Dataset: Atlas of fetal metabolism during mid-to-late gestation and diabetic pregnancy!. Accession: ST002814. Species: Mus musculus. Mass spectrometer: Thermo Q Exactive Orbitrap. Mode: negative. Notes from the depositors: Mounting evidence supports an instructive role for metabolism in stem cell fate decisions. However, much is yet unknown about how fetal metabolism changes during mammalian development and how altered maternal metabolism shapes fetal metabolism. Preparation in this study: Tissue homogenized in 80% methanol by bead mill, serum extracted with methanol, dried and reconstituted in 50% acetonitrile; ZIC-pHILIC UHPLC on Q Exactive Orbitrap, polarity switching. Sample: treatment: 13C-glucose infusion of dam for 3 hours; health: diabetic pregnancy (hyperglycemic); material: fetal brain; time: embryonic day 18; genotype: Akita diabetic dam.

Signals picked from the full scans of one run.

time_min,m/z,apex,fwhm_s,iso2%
18.25,697.763,2.6e4,20,-
18.25,127.075,2.4e4,459,-
18.25,825.222,2.1e4,14,-
18.25,99.005,2.1e4,41,-
18.25,708.264,2.0e4,13,-
18.25,750.744,2.0e4,13,-
18.25,109.039,1.7e4,58,-
18.32,738.752,1.7e5,21,-
18.32,771.738,1.5e5,21,-
18.32,632.787,1.5e5,24,-
18.32,134.984,1.2e5,75,-
18.32,791.734,1.1e5,24,-
18.32,268.923,8.6e4,38,-
18.32,844.717,8.6e4,21,-
18.32,368.381,8.5e4,24,-
18.32,802.735,8.1e4,24,-
18.32,378.883,7.9e4,34,-
18.32,526.824,7.4e4,24,-
18.32,897.699,7.3e4,21,-
18.32,100.994,7.2e4,20,-
18.32,100.987,7.1e4,34,-
18.32,683.435,7.0e4,21,-
18.32,707.764,6.9e4,24,-
18.32,696.770,6.9e4,24,-
18.32,760.746,6.2e4,20,-
18.32,732.088,5.7e4,21,-
18.32,789.398,5.7e4,17,-
18.32,343.894,5.7e4,28,-
18.32,666.276,5.3e4,24,-
18.32,866.710,5.2e4,17,-
18.32,538.817,4.9e4,24,-
18.32,838.051,4.4e4,17,-
18.32,860.042,4.3e4,17,-
18.32,983.665,4.2e4,17,-
18.32,165.971,3.9e4,24,-
18.32,81.989,3.2e4,41,-
18.32,580.308,3.0e4,21,-
18.32,758.747,3.0e4,24,-
18.32,100.989,3.0e4,24,-
18.32,253.925,2.9e4,34,-
18.32,100.957,2.7e4,41,-
18.32,293.918,2.4e4,20,-
18.32,91.637,2.2e4,21,-
18.32,711.426,2.0e4,13,-
18.32,359.889,2.0e4,31,-
18.32,449.858,1.8e4,20,-
18.32,137.034,1.8e4,65,-
18.32,269.247,1.7e4,58,-
18.32,250.143,1.6e4,69,-
18.32,142.085,1.4e4,103,-
18.37,96.986,1.8e5,28,-
18.37,100.000,1.3e5,31,-
18.37,277.923,1.1e5,38,-
18.37,401.367,8.2e4,31,-
18.37,877.702,7.8e4,21,-
18.37,182.987,6.8e4,93,-
18.37,754.077,6.2e4,17,-
18.37,182.954,5.7e4,141,-
18.37,246.941,5.1e4,24,-
18.37,160.963,5.1e4,38,-
18.37,147.961,4.8e4,28,-
18.37,873.373,4.7e4,14,-
18.37,356.901,4.7e4,38,-
18.37,182.934,4.3e4,31,-
18.37,187.953,4.2e4,24,-
18.37,613.294,4.1e4,20,-
18.37,800.724,3.1e4,17,-
18.37,295.403,2.8e4,31,-
18.37,788.732,2.7e4,17,-
18.37,772.240,2.6e4,17,-
18.37,704.760,2.4e4,24,-
18.37,789.733,2.2e4,14,-
18.37,183.023,2.1e4,17,-
18.37,204.969,2.1e4,17,-
18.37,769.766,2.0e4,17,-
18.37,168.971,1.9e4,17,-
18.37,127.013,1.5e4,528,-
18.43,145.982,1.8e5,24,-
18.43,673.761,8.5e4,14,-
18.43,100.981,7.0e4,27,-
18.43,100.991,6.0e4,17,-
18.43,640.775,5.9e4,17,-
18.43,237.930,5.7e4,35,-
18.43,662.769,5.4e4,27,-
18.43,746.743,5.2e4,24,-
18.43,779.724,4.6e4,14,-
18.43,124.000,4.6e4,31,-
18.43,178.974,4.3e4,82,-
18.43,715.749,4.2e4,27,-
18.43,82.973,4.1e4,45,-
18.43,122.975,3.9e4,14,-
18.43,143.031,3.6e4,31,-
18.43,852.709,3.3e4,21,-
18.43,821.713,3.1e4,27,-
18.43,182.978,3.0e4,58,-
18.43,810.723,2.9e4,21,-
18.43,84.989,2.7e4,34,-
18.43,885.688,2.3e4,24,-
18.43,874.696,1.7e4,21,-
18.43,103.013,1.7e4,550,-
